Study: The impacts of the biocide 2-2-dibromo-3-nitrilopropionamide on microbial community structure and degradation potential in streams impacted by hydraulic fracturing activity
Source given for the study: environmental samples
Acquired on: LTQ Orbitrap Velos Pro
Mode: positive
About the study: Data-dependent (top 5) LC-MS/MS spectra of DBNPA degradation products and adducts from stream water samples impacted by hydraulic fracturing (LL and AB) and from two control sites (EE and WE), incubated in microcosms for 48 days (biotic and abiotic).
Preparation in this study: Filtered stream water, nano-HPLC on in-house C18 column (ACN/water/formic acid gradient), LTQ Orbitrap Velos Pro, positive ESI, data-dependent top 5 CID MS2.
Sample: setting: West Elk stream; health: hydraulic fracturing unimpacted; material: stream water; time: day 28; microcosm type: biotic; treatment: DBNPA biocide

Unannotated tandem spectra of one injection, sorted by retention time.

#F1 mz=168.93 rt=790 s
119.9510,266|120.0237,10000|124.0395,253|124.1122,812
125.9737,630|137.9532,363|138.0343,1003|141.0659,1927
142.0078,218|146.9585,239|150.9148,443|151.0865,365
152.0344,271|159.9480,516|159.9606,369|160.9466,206

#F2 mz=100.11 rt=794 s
58.0644,10000|64.0568,3530|67.9468,4289|69.0863,3847
70.9855,3939|71.0604,5164|72.0443,5786|77.9990,7092
78.9970,4391|100.1121,5616

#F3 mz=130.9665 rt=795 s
89.9398,330|112.9559,10000|120.0237,5928|121.0046,922
130.9665,5371

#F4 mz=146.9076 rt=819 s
89.9402,218|105.9350,353|116.9634,1109|119.9510,367
120.0237,10000|126.9476,271|128.9509,492|128.9633,602
129.0128,2446|132.9584,295|135.0558,238|138.0343,799
144.9581,241

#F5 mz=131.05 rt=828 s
89.9399,273|98.0476,434|112.9559,10000|120.0237,5386
121.0046,1168

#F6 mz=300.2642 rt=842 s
119.9510,303|120.0237,10000|138.0341,1001|182.9588,565
208.9192,387|209.9180,376|212.9489,231|219.1227,288
227.1755,7681|229.9062,251|250.1544,1547|253.8820,223
257.9010,7236|272.1681,222|275.9116,5366|281.9465,428
281.9582,1625|282.0292,258|282.0666,565|282.1917,281
282.8961,3188|282.9626,593|293.9222,436

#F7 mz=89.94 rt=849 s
51.0495,481|55.0270,380|65.9881,611|68.0153,366
68.9934,1272|72.0838,455|77.9200,390|77.9987,10000
82.9965,5581|87.0040,5674

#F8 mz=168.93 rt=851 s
105.9347,219|119.9507,295|120.0236,10000|124.0394,468
125.9737,2097|127.0390,215|135.0554,709|136.0632,6157
137.9529,590|138.0342,880|138.9519,517|141.0659,3635
141.1020,222|142.0079,351|146.9584,571|150.0010,281
150.9144,284|151.0502,241|151.0865,421|152.0344,444
152.0582,1067|159.9479,846|159.9578,704|160.9468,557

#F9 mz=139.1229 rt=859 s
73.0397,223|93.0697,204|98.9978,2031|101.0344,234
108.0030,2529|113.9637,343|119.9510,360|120.0237,10000
120.9711,447|121.0285,430|121.1013,504|128.9478,711
129.9467,1453|139.1229,1595

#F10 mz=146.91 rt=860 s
104.0086,209|105.9345,438|116.9634,1200|119.9429,215
119.9510,380|120.0237,10000|126.9476,207|128.9509,521
128.9635,478|129.0127,2188|135.0553,1630|138.0081,211
138.0342,1041|138.0948,209

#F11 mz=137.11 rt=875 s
108.0444,1214|110.0714,193|119.9512,297|120.0237,8340
121.0396,222|127.9942,324|137.1074,10000

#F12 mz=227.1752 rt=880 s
100.1121,1091|117.1387,262|209.1647,10000|227.1754,1737

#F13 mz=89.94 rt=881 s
56.0691,267|68.9934,2021|77.9987,10000|82.9523,351
82.9965,5840|87.0040,5513

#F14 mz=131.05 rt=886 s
97.0397,226|98.0474,600|112.9559,10000|120.0237,5405
121.0046,1593

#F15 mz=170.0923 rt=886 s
119.9509,336|120.0237,10000|125.9881,319|127.9665,213
128.9509,459|129.0126,633|130.0078,487|137.0665,1043
138.0342,876|138.9518,415|139.0134,285|142.0688,204
147.0236,576|147.0680,209|151.8554,523|151.9668,2173
152.0703,221|153.0654,251|160.9476,306|160.9594,439

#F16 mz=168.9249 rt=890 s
73.0397,305|119.9509,506|120.0237,9648|123.0802,232
124.0394,340|125.9643,239|125.9737,1531|129.0015,259
130.0077,387|135.0554,1001|136.0632,10000|137.0344,428
137.9531,626|138.0342,1146|138.9520,593|141.0659,2935
142.0080,472|147.9571,266|150.9146,682|151.0499,341
151.0753,293|151.0865,325|152.0341,428|152.0580,1503
159.9482,549|159.9570,475|160.9468,494|168.9250,6211

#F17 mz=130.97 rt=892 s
89.9399,400|98.0474,536|112.9559,10000|120.0236,4775
121.0046,1312|130.9665,5444

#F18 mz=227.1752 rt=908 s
101.1157,224|119.9511,702|120.0236,8501|138.0341,1511
210.1683,10000

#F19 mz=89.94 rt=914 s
68.9934,703|71.9100,427|72.0443,739|74.0435,407
77.9987,10000|82.9965,8604|86.8873,562|87.0040,5889

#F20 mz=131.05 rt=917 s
89.9399,280|98.0474,477|112.9559,10000|120.0236,3037
121.0046,710

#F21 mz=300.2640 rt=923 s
119.9508,508|120.0237,9536|123.1171,308|138.0342,1179
193.1386,10000|206.1459,350|212.9485,975|216.1229,688
225.1603,302|227.1755,7939|234.1778,804|257.9010,3027
259.8319,648|275.9114,1873|275.9605,205|281.8359,851
281.8557,602|281.9478,248|281.9595,309|281.9952,202
282.0277,201|282.0654,375|282.1000,220|282.8962,1034

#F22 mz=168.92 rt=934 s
119.9509,504|120.0237,10000|125.9736,1225|127.0391,515
127.9633,288|135.0555,756|136.0632,8751|137.0349,320
138.0342,833|141.0659,1146|141.1387,368|141.9791,200
142.0077,774|149.9066,397|150.9144,1038|151.0500,381
151.0861,284|152.0580,1789|157.0459,224|158.9626,314
159.9609,227

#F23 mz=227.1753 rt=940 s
100.1118,230|101.1153,292|119.9511,600|120.0236,9502
138.0342,1233|169.9299,463|210.1683,10000

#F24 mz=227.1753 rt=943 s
100.1121,1185|117.1387,267|209.1647,10000|227.1754,2365

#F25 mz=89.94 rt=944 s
54.0201,233|68.9934,796|72.9354,288|77.9987,10000
79.0678,269|82.9965,6440|85.1011,273|87.0040,6069

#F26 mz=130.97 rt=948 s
89.9398,327|98.0475,460|112.9558,10000|120.0236,1791
130.9665,5610

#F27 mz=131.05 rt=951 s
89.9398,213|98.0474,340|112.9558,10000|120.0236,1696

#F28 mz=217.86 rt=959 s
74.0235,321|107.9444,2368|109.9423,3130|111.0438,434
119.9508,487|120.0236,7109|130.9668,514|135.9393,2405
136.9471,9668|137.9372,2610|138.0342,676|138.9451,10000
155.0703,9653|155.9867,317|156.0737,931|159.9695,355
171.9929,1320|172.9880,1031|173.0807,2095|173.8696,655
173.9724,959|176.9715,486|190.0034,928|190.9987,1147
198.9309,575|199.0965,4148|199.9514,1017|199.9767,596

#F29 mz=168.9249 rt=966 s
110.0603,123|113.9640,155|119.9510,361|120.0237,4341
123.0805,127|125.9641,138|125.9738,517|129.0537,124
134.0842,162|135.0554,344|136.0632,2847|136.0993,297
138.0340,486|142.0082,314|142.9670,166|149.9066,232
150.9145,1039|151.0866,1948|152.0582,366|152.0945,6123
168.9250,10000

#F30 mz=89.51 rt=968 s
50.9384,255|62.0287,305|68.9933,1172|72.0442,641
76.1094,328|77.9987,10000|82.9965,7124|84.9478,390
87.0040,6343

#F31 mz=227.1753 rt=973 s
119.9509,501|119.9742,204|120.0237,10000|138.0343,1096
169.9299,637|209.8729,435|209.8856,203|209.9250,490
210.1683,4824

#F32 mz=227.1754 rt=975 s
100.1121,1075|117.1387,242|209.1647,10000|227.1754,1846

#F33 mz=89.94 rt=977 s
68.9934,1238|77.9987,10000|82.9965,6294|87.0040,5332

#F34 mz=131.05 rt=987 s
89.9398,360|98.0474,323|112.9558,10000|120.0236,1372

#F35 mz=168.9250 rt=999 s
63.9923,85|119.9510,212|120.0236,2786|123.0810,98
124.9674,87|125.9637,105|125.9735,365|127.0391,200
127.9635,116|135.0551,175|136.0632,2185|138.0343,574
140.9530,135|141.0658,188|141.9594,95|141.9789,264
142.0079,300|142.9660,113|149.9066,168|149.9302,96
150.0555,220|150.9146,835|151.0760,120|151.0864,229
152.0578,473|152.0945,510|152.9621,150|168.9250,10000

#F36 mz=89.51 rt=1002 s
64.0682,202|68.9934,1031|77.0009,405|77.9987,10000
82.9965,6177|87.0040,4949

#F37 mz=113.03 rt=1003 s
56.0593,1261|57.0209,10000|68.9408,1356|72.9349,1688
72.9371,2118|95.0492,7822|95.0854,2369

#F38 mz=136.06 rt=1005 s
89.9398,491|107.9504,2089|117.9348,10000|120.0236,547

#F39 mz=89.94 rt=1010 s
65.0678,225|68.9934,994|77.9987,10000|82.9965,6426
87.0040,5845

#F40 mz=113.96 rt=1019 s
59.9270,3516|66.0053,3096|72.9371,10000|74.0475,4714
76.9793,2966|77.9455,3359|87.0553,9653|110.9117,3640

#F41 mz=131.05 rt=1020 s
89.9399,337|98.0474,295|112.9558,10000|120.0236,1445

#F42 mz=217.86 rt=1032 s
83.0856,201|107.9443,1603|109.9423,1361|111.0442,311
111.0805,435|119.9508,492|120.0236,4080|135.9393,1395
136.9471,4932|137.9372,1255|138.0341,497|138.9451,5308
155.0703,10000|155.9867,200|156.0737,1125|171.9930,416
172.9880,260|173.0808,2491|173.8698,580|173.9722,460
174.0006,209|174.0842,240|190.0037,438|199.0965,3718
199.9516,346|199.9764,295|200.0999,517

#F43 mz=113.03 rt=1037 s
57.0209,10000|66.0178,1235|72.9369,2223|95.0492,4519
95.0854,2395|104.0232,1262|105.9352,1484|110.1309,1519

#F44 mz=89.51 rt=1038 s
68.9933,952|69.9011,303|75.0401,356|77.9987,10000
79.9516,291|81.1006,301|81.9994,410|82.9965,7534
83.0937,383|87.0040,6528

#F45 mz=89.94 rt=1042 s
67.0662,406|68.9929,440|72.0445,557|74.9920,440
77.9987,10000|78.9872,418|82.9965,6084|87.0040,4431

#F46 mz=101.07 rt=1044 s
52.0530,453|55.0543,970|58.0484,367|59.0603,2957
60.0444,6953|83.0491,2076|83.0603,10000|88.0501,440

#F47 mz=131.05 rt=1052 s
89.9398,239|98.0475,377|112.9558,10000|120.0236,1370

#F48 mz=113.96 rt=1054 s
72.9370,10000|87.0551,7461|92.0636,1925|96.0557,3210

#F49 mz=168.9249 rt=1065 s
55.9331,112|96.9608,114|113.9636,219|119.9508,163
120.0236,3579|124.9557,139|125.9643,99|125.9737,258
127.0391,276|127.9632,165|135.0252,112|135.0551,218
136.0632,1895|138.0343,314|140.9531,135|140.9750,122
141.0663,220|142.0079,205|149.9064,317|150.0551,226
150.9145,888|151.0506,131|151.0755,282|151.0866,162
152.0583,212|152.9622,104|153.9787,160|168.9250,10000

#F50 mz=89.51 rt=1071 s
68.9933,742|77.0009,635|77.9987,10000|82.9965,5493
87.0040,6548

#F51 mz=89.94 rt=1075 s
56.0300,224|58.0704,208|67.0730,215|68.9934,1259
72.0442,321|77.9987,10000|78.9527,224|80.9585,253
82.9965,5801|87.0040,4980
